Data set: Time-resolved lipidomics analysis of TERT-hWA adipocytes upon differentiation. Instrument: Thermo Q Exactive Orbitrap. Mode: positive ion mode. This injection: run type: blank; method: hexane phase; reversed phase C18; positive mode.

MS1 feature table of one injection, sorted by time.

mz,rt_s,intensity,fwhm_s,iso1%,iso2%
740.7655,705,3.4e4,118,-,-
468.8906,705,3.1e4,54,-,-
497.8312,705,3.0e4,62,-,-
282.2282,705,2.9e4,27,-,-
507.8600,705,2.9e4,57,-,-
675.5185,708,4.6e4,11,-,-
557.4460,708,3.8e4,115,-,-
630.8055,708,3.1e4,33,-,-
268.1547,708,3.0e4,32,-,-
712.2345,711,1.1e5,11,-,-
713.2353,711,8.2e4,11,-,-
532.5309,711,7.1e4,24,-,-
291.8717,711,2.8e4,86,-,-
954.7562,711,2.6e4,30,-,-
610.5411,713,1.9e5,14,39,-
631.4697,713,6.0e4,11,-,-
350.9874,713,4.7e4,115,-,-
283.2258,713,4.0e4,118,-,-
362.7591,713,3.3e4,27,-,-
334.3317,716,6.7e4,494,-,-
474.4887,716,6.3e4,22,-,-
1117.7494,716,5.1e4,11,-,-
381.3411,716,3.0e4,30,-,-
742.4357,719,4.6e4,11,-,-
499.9050,719,4.5e4,126,-,-
448.2913,719,4.4e4,118,-,-
820.7785,719,3.9e4,113,-,-
450.3582,719,3.7e4,110,-,-
605.4550,722,2.0e5,14,42,-
563.4655,722,1.2e5,13,-,-
262.1652,722,4.7e4,118,-,-
278.2693,722,3.1e4,78,-,-
715.4729,724,1.4e5,11,50,-
359.2541,724,5.0e4,124,-,-
482.2882,724,3.5e4,35,-,-
259.2056,724,2.9e4,35,-,-
389.3462,724,2.8e4,16,-,-
489.8768,724,2.6e4,16,-,-
534.4893,727,1.4e5,11,-,-
562.5204,727,6.2e4,13,-,-
